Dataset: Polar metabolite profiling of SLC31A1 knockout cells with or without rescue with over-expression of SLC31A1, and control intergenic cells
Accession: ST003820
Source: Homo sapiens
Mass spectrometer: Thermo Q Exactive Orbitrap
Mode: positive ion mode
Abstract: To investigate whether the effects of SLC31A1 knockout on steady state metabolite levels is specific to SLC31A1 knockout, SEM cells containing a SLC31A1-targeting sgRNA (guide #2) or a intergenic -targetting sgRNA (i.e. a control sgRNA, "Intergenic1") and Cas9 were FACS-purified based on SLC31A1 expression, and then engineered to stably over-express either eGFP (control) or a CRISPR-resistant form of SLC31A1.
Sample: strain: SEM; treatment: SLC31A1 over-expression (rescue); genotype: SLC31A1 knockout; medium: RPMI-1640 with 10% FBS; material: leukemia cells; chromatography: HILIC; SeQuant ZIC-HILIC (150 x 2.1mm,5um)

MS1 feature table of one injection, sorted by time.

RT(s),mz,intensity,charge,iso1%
415,250.051,4.5e5,-,-
415,341.182,4.4e5,-,-
415,107.024,4.1e5,-,-
415,226.082,4.0e5,-,-
415,186.076,4.0e5,-,-
415,180.077,3.8e5,-,-
415,284.160,3.8e5,-,-
415,336.065,3.4e5,-,-
415,144.042,3.3e5,-,-
415,126.055,3.2e5,-,-
415,327.166,3.1e5,-,-
415,256.093,2.8e5,-,-
415,265.093,2.8e5,-,-
415,243.098,2.7e5,-,-
415,226.071,2.7e5,-,-
415,160.060,2.6e5,-,-
415,170.081,2.4e5,-,-
415,186.040,2.3e5,-,-
415,184.060,2.3e5,-,-
415,220.082,2.3e5,-,-
415,271.092,2.2e5,-,-
415,200.055,2.2e5,-,-
415,275.087,2.0e5,-,-
415,195.076,1.9e5,-,-
415,383.151,1.8e5,-,-
415,208.071,1.7e5,-,-
415,146.045,1.6e5,-,-
416,228.098,1.8e6,-,-
416,215.066,1.6e6,-,-
416,184.072,1.2e6,-,-
416,154.050,9.2e5,-,-
416,205.082,8.9e5,-,-
416,121.040,6.9e5,-,-
416,201.051,6.0e5,-,-
416,86.060,5.8e5,-,-
416,138.055,5.1e5,-,-
416,196.072,4.8e5,-,-
416,231.061,3.7e5,-,-
416,367.198,3.6e5,-,-
416,188.055,3.5e5,-,-
416,356.001,3.2e5,-,-
416,74.024,3.2e5,-,-
416,367.006,2.7e5,-,-
416,202.071,2.5e5,-,-
416,124.051,2.2e5,-,-
416,426.943,2.2e5,-,-
416,245.113,2.0e5,-,-
416,193.072,1.9e5,-,-
416,168.011,1.7e5,-,-
416,216.087,1.6e5,-,-
418,231.097,1.2e6,-,-
418,217.118,9.7e5,-,-
418,166.072,4.9e5,-,-
418,288.203,3.4e5,-,-
418,179.042,2.9e5,-,-
418,142.123,2.4e5,-,-
418,190.071,2.4e5,-,-
418,244.080,1.6e5,-,-
418,404.034,1.6e5,-,-
420,162.076,1.7e6,-,-
420,284.197,3.7e5,-,-
420,170.056,3.4e5,-,-
420,150.076,2.8e5,-,-
420,226.118,1.8e5,-,-
420,128.071,1.8e5,-,-
420,140.107,1.7e5,-,-
421,284.034,7.3e5,-,-
421,172.108,5.4e5,-,-
421,158.045,3.6e5,-,-
421,431.385,2.3e5,-,-
421,232.129,2.3e5,-,-
421,166.083,2.2e5,-,-
421,202.119,2.0e5,-,-
421,218.066,1.6e5,-,-
423,98.071,1.8e6,-,-
423,137.082,1.2e6,-,-
423,125.082,9.4e5,-,-
423,110.071,7.5e5,-,-
423,136.087,6.7e5,-,-
423,129.102,6.6e5,-,-
423,132.066,6.5e5,-,-
423,309.065,5.2e5,-,-
423,117.066,4.3e5,-,-
423,105.074,3.3e5,-,-
423,118.081,2.8e5,-,-
423,255.043,2.6e5,-,-
423,165.077,2.2e5,-,-
423,235.913,2.1e5,-,-
423,109.076,2.0e5,-,-
423,225.098,1.9e5,-,-
423,115.087,1.9e5,-,-
423,134.071,1.8e5,-,-
423,203.066,1.7e5,-,-
423,105.066,1.6e5,-,-
424,194.048,1.8e6,1,8
424,261.108,1.8e6,1,15
424,261.144,1.0e6,-,-
424,198.055,1.0e6,-,-
424,147.076,4.7e5,-,-
424,171.090,4.2e5,-,-
424,144.987,4.1e5,-,-
424,206.988,3.3e5,-,-
424,170.100,2.5e5,-,-
424,224.092,2.1e5,-,-
424,243.207,2.1e5,-,-
424,170.098,2.1e5,-,-
424,236.077,1.7e5,-,-
426,111.055,2.2e6,-,-
426,182.048,1.2e6,-,-
426,118.090,4.3e5,-,-
426,356.218,4.2e5,-,-
426,229.118,3.8e5,-,-
426,332.134,2.9e5,-,-
426,146.027,2.8e5,-,-
426,371.055,2.4e5,-,-
426,119.083,2.0e5,-,-
426,186.149,1.7e5,-,-
428,123.097,1.3e6,-,-
428,159.113,5.8e5,-,-
428,165.127,3.6e5,-,-
428,96.081,3.2e5,-,-
428,76.088,3.0e5,-,-
428,170.085,2.6e5,-,-
428,362.232,2.5e5,-,-
429,187.108,2.1e6,1,8
429,128.082,1.9e6,-,-
429,282.083,5.5e5,-,-
429,118.082,5.4e5,-,-
429,140.034,5.1e5,-,-
429,124.095,3.1e5,-,-
429,120.102,2.9e5,-,-
429,118.052,1.8e5,-,-
429,216.098,1.7e5,-,-
429,103.955,1.6e5,-,-
429,244.119,1.6e5,-,-
429,438.379,1.6e5,-,-
429,124.097,1.6e5,-,-
429,191.093,1.5e5,-,-
431,130.159,2.0e6,1,11
431,217.082,9.2e5,-,-
431,84.044,3.9e5,-,-
431,146.081,2.9e5,-,-
431,299.118,2.9e5,-,-
431,207.062,2.6e5,-,-
431,220.129,2.3e5,-,-
431,268.056,1.8e5,-,-
431,103.039,1.7e5,-,-
431,403.230,1.7e5,-,-
432,204.087,8.1e5,-,-
434,117.068,2.1e6,-,-
434,440.944,6.9e5,-,-
434,174.149,2.6e5,-,-
437,116.090,4.7e5,-,-
437,501.390,2.9e5,-,-
439,137.035,1.3e6,-,-
439,151.098,1.1e6,-,-
439,97.076,9.9e5,-,-
439,179.093,7.0e5,-,-
439,126.102,6.9e5,-,-
439,244.094,5.9e5,-,-
439,163.098,5.2e5,-,-
439,260.197,5.1e5,-,-
439,202.108,5.0e5,-,-
439,220.119,4.9e5,-,-
439,196.108,4.4e5,-,-
439,123.066,4.4e5,-,-
439,215.103,4.2e5,-,-
439,167.093,3.8e5,-,-
439,150.102,3.6e5,-,-
439,181.108,3.6e5,-,-
439,85.076,3.6e5,-,-
439,206.103,3.5e5,-,-
439,204.159,2.9e5,-,-
439,221.113,2.8e5,-,-
439,209.103,2.5e5,-,-
439,168.113,2.4e5,-,-
439,169.097,1.7e5,-,-
440,116.064,1.2e6,-,-
440,116.081,7.3e5,-,-
440,122.079,6.5e5,-,-
440,143.154,3.9e5,-,-
440,343.259,1.7e5,-,-
442,116.101,6.3e5,-,-
442,116.087,6.0e5,-,-
442,115.934,4.7e5,-,-
442,116.050,4.3e5,-,-
442,778.516,2.0e5,-,-
443,126.091,2.8e5,-,-
443,160.034,2.5e5,-,-
445,116.105,2.3e6,-,-
445,122.089,6.9e5,-,-
445,152.047,6.6e5,-,-
445,124.089,4.3e5,-,-
445,122.120,3.1e5,-,-
445,98.060,1.6e5,-,-
447,241.155,2.3e6,1,16
447,116.080,1.1e6,-,-
447,116.040,1.0e6,-,-
447,121.087,7.8e5,-,-
447,122.088,7.5e5,-,-
447,469.400,2.5e5,-,-
447,80.049,1.8e5,-,-
448,116.077,2.1e6,-,-
448,219.019,8.0e5,-,-
448,327.158,7.7e5,-,-
448,310.176,3.9e5,-,-
448,221.017,3.3e5,-,-
448,354.202,3.0e5,-,-
448,163.111,2.9e5,-,-
448,270.145,1.8e5,-,-
448,213.094,1.6e5,-,-
450,116.059,9.5e5,-,-
451,95.024,2.3e6,-,-
451,189.123,1.0e6,-,-
451,195.038,3.8e5,-,-
451,245.186,2.5e5,-,-
453,131.162,2.0e5,-,-
453,131.118,1.9e5,-,-
453,216.196,1.8e5,-,-
455,182.091,6.0e5,-,-
456,215.175,6.6e5,-,-
456,142.134,3.8e5,-,-
456,226.045,2.0e5,-,-
458,184.060,1.8e6,1,10
458,247.092,1.2e6,-,-
458,156.074,1.2e6,-,-
458,381.137,1.2e6,1,16
458,196.072,1.1e6,-,-
458,223.108,4.0e5,-,-
458,229.191,4.0e5,-,-
458,160.097,3.8e5,-,-
458,786.164,3.8e5,-,-
458,121.065,3.7e5,-,-
458,215.983,2.8e5,-,-
458,186.040,2.6e5,-,-
458,178.061,2.5e5,-,-
458,129.091,2.3e5,-,-
458,170.081,2.2e5,-,-
458,139.087,1.9e5,-,-
458,194.066,1.9e5,-,-
458,222.112,1.8e5,-,-
459,127.076,1.5e6,-,-
459,156.074,1.4e6,-,-
459,169.061,1.0e6,-,-
459,118.065,8.6e5,-,-
459,229.154,8.0e5,1,25
459,256.093,5.5e5,-,-
459,144.096,5.3e5,-,-
459,343.234,5.0e5,-,-
459,156.065,4.1e5,-,-
459,191.111,3.5e5,-,-
459,144.138,3.2e5,-,-
459,150.076,3.2e5,-,-
459,254.971,2.9e5,-,-
459,233.135,2.8e5,-,-
459,110.060,2.7e5,-,-
459,734.568,2.1e5,-,-
459,254.175,2.0e5,-,-
459,137.060,1.8e5,-,-
459,203.074,1.6e5,-,-
461,150.998,5.6e5,-,-
461,182.072,3.6e5,-,-
461,138.055,3.6e5,-,-
461,194.112,3.0e5,-,-
461,192.099,2.7e5,-,-
461,273.108,2.0e5,-,-
461,115.050,2.0e5,-,-
461,171.089,1.6e5,-,-
463,161.092,1.3e6,-,-
463,137.082,1.0e6,-,-
463,151.098,8.5e5,-,-
463,122.071,6.9e5,-,-
463,126.102,6.3e5,-,-
463,123.066,6.3e5,-,-
463,188.092,5.9e5,-,-
463,101.071,5.0e5,-,-
463,131.081,5.0e5,-,-
463,237.109,4.4e5,-,-
463,139.119,4.3e5,-,-
463,202.108,4.1e5,-,-
463,193.108,4.0e5,-,-
463,127.087,3.8e5,-,-
463,220.119,3.5e5,-,-
463,139.098,3.4e5,-,-
463,149.082,3.3e5,-,-
463,175.098,3.3e5,-,-
463,167.093,3.3e5,-,-
463,232.129,3.2e5,-,-
463,130.097,3.0e5,-,-
463,244.118,2.8e5,-,-
463,200.103,2.8e5,-,-
463,164.082,2.7e5,-,-
463,354.337,2.6e5,-,-
463,202.118,2.6e5,-,-
463,242.113,2.5e5,-,-
463,148.087,2.5e5,-,-
463,138.103,2.3e5,-,-
463,85.076,2.3e5,-,-
463,109.076,2.3e5,-,-
463,189.113,2.3e5,-,-
463,187.108,2.2e5,-,-
463,168.149,2.0e5,-,-
463,125.090,1.9e5,-,-
464,189.078,8.5e5,-,-
464,189.080,6.6e5,-,-
464,189.076,4.2e5,-,-
464,201.051,3.6e5,-,-
464,303.099,2.9e5,-,-
464,234.097,2.8e5,-,-
464,279.159,2.6e5,-,-
464,293.062,2.4e5,-,-
464,230.102,2.4e5,-,-
464,133.061,2.3e5,-,-
464,100.076,2.3e5,-,-
464,269.099,2.0e5,-,-
464,663.454,1.6e5,-,-
466,146.081,1.1e6,-,-
466,190.084,8.2e5,-,-
466,391.128,1.8e5,-,-
467,159.076,1.4e6,-,-
467,124.063,5.1e5,-,-
467,267.064,4.3e5,-,-
467,189.156,2.1e5,-,-
467,188.075,2.1e5,-,-
467,225.098,1.8e5,-,-
469,202.071,1.5e6,-,-
469,158.081,7.7e5,-,-
469,168.138,6.2e5,-,-
469,233.113,3.9e5,-,-
469,189.099,3.5e5,-,-
469,163.110,2.2e5,-,-
469,156.138,2.1e5,-,-
469,226.118,2.0e5,-,-
469,211.169,1.6e5,-,-
469,331.161,1.6e5,-,-
471,162.118,3.4e5,-,-
471,162.103,1.7e5,-,-
472,162.105,4.8e5,-,-
472,239.077,2.9e5,-,-
472,214.119,2.3e5,-,-
474,130.050,1.8e6,-,-
474,160.133,4.7e5,-,-
474,146.111,1.9e5,-,-
474,231.061,1.9e5,-,-
475,176.092,1.9e6,1,8
475,154.097,8.3e5,-,-
475,162.119,4.0e5,-,-
477,144.102,1.5e6,-,-
477,230.027,7.6e5,-,-
477,261.121,4.1e5,-,-
477,185.103,2.3e5,-,-
477,146.123,2.1e5,-,-
477,251.988,2.0e5,-,-
479,89.035,1.6e6,-,-
479,236.014,9.8e5,-,-
479,129.139,8.7e5,-,-
479,134.081,6.3e5,-,-
479,324.028,4.3e5,-,-
479,417.209,3.2e5,-,-
479,261.144,1.9e5,-,-
479,170.045,1.8e5,-,-
480,277.089,1.5e6,1,10
480,129.102,1.8e5,-,-
482,198.043,4.5e5,-,-
482,105.066,2.4e5,-,-
482,141.029,2.2e5,-,-
483,170.129,2.0e6,-,-
483,156.102,8.8e5,1,12
483,255.098,4.1e5,-,-
483,285.108,1.9e5,-,-
483,190.144,1.6e5,-,-
483,218.114,1.6e5,-,-
485,810.133,8.0e5,1,36
485,147.168,4.2e5,-,-
485,380.149,2.4e5,-,-
487,183.076,7.3e5,-,-
487,112.076,3.6e5,-,-
487,128.953,1.7e5,-,-
488,158.165,7.3e5,-,-
488,147.022,4.8e5,-,-
488,274.187,3.6e5,-,-
488,135.076,1.9e5,-,-
488,272.125,1.7e5,-,-
488,255.108,1.6e5,-,-
488,171.132,1.6e5,-,-
490,148.097,1.5e6,1,6
490,229.082,1.1e6,-,-
490,213.123,8.8e5,-,-
490,130.086,4.6e5,-,-
490,233.915,4.4e5,-,-
490,248.124,3.2e5,-,-
490,221.113,3.0e5,-,-
491,188.103,4.0e5,-,-
491,386.011,3.1e5,-,-
491,156.991,3.1e5,-,-
491,173.136,2.2e5,-,-
491,141.051,1.7e5,-,-
491,220.118,1.6e5,-,-
493,198.087,7.9e5,-,-
493,161.056,7.7e5,-,-
